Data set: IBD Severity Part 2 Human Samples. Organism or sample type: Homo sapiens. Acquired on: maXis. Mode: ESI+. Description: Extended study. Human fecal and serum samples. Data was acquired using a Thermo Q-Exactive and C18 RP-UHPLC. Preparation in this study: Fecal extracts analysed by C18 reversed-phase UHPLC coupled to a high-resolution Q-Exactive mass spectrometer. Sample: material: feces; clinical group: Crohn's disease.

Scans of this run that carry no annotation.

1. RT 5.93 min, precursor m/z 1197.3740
STRONG (over 50%): 807.5745. MEDIUM (15 to 50%): 415.2826, 808.5772. WEAK (up to 15%): 416.2859, 433.2927, 611.4282, 611.9320, 612.4317, 795.5590, 796.0653, 804.5640, 805.0677, 805.5689, 806.0738, 808.0752, 809.5823.

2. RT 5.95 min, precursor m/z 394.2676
STRONG (over 50%): 357.2781. MEDIUM (15 to 50%): 147.1172, 161.1317, 247.1662, 275.1983, 358.2812. WEAK (up to 15%): 93.0693, 95.0858, 107.0847, 115.0890, 119.0873, 121.1022, 133.0990, 135.1160, 137.0987, 149.1331, 153.0952, 163.1469, 175.1484, 177.1273, 187.1463, 189.1640, 195.1429, 201.1649, 203.1792, 207.1377, 215.1829, 217.1936, 221.1542, 229.1931, 257.2227, 301.2139, 305.1369, 356.2667.

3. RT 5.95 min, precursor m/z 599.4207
STRONG (over 50%): 357.2779, 415.2829. MEDIUM (15 to 50%): 358.2821, 449.2606. WEAK (up to 15%): 177.1196, 195.1389, 215.1735, 221.1578, 247.1734, 321.2619, 339.2694, 355.2637, 359.2902, 360.2905, 375.2884, 416.2750, 431.2450, 433.2924, 434.2908, 450.2523, 467.2638, 551.2917.

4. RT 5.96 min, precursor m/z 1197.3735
STRONG (over 50%): 807.5743. MEDIUM (15 to 50%): 415.2823, 808.5772. WEAK (up to 15%): 416.2868, 433.2939, 611.4292, 611.9304, 612.4325, 804.5650, 805.0687, 805.5683, 808.0743, 809.5831.

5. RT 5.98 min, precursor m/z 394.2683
STRONG (over 50%): 357.2814. MEDIUM (15 to 50%): 163.1452, 177.1297, 181.1286, 195.1370, 201.1625, 203.1819, 215.1809, 247.1779, 275.2049, 358.2834. WEAK (up to 15%): 135.1169, 147.1177, 175.1456, 193.1211, 333.2923, 339.2776, 359.2833.

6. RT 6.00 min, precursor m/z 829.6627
STRONG (over 50%): 401.3418. MEDIUM (15 to 50%): 357.2845, 383.3292, 402.3463, 419.3482. WEAK (up to 15%): 161.1337, 173.1396, 215.1823, 243.2122, 365.3221, 403.3521, 437.1931, 450.2611, 757.5107.

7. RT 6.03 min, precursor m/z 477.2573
STRONG (over 50%): 447.2413. MEDIUM (15 to 50%): 429.2332, 430.2330, 431.2477, 448.2440, 449.2570. WEAK (up to 15%): 79.0552, 121.1006, 187.1085, 395.2278, 411.2232, 412.2356, 413.2410, 414.2477, 432.2458, 433.2388, 435.2507, 450.2556, 451.2440, 465.2542, 467.2296, 467.2694, 474.3274.

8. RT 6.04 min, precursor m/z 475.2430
STRONG (over 50%): 473.3241. MEDIUM (15 to 50%): 429.2300, 447.2399, 448.2415, 449.2598. WEAK (up to 15%): 306.2810, 321.6547, 340.0732, 395.2263, 430.2375, 431.2398, 450.2563.

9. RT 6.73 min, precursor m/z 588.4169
STRONG (over 50%): 301.1547. MEDIUM (15 to 50%): 180.1025, 299.1390, 303.1707. WEAK (up to 15%): 124.0767, 181.1048, 271.1410, 273.1561, 287.1331, 295.1018, 300.1436, 302.1586, 304.1752, 428.7668, 464.2181, 465.2417, 466.2319, 467.2346, 543.2056, 588.4140.

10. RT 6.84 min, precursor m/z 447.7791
STRONG (over 50%): 355.2652. MEDIUM (15 to 50%): 356.2702, 420.7557, 421.2592. WEAK (up to 15%): 107.0860, 199.1516, 227.1483, 227.1741, 245.1540, 337.2509, 366.7256, 393.2112, 412.2841, 419.1707, 421.7494.

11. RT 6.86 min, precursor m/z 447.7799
STRONG (over 50%): 355.2642. MEDIUM (15 to 50%): 356.2670, 420.7595, 421.2617. WEAK (up to 15%): 105.0717, 119.0862, 159.1208, 161.1308, 166.0846, 169.1012, 199.1523, 209.1288, 221.1614, 227.1399, 247.1710, 337.2499, 373.2632, 393.2074, 399.7447, 410.2984, 411.2225, 412.2853, 413.2835, 421.7607, 430.2692.

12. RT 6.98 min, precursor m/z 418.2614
STRONG (over 50%): 355.2635. MEDIUM (15 to 50%): 353.2438, 356.2657, 400.2491, 409.2539, 409.7534. WEAK (up to 15%): 131.0863, 145.1031, 147.1153, 149.1084, 159.1172, 161.1330, 186.1412, 197.1313, 198.9939, 223.1485, 227.1431, 245.1564, 263.1995, 317.2259, 335.2423, 337.2545, 338.2575, 354.2553, 357.2682, 371.2628, 391.2363, 391.7395, 393.2054, 400.7445, 409.2111, 410.2068, 411.2226, 412.2205, 418.2621.
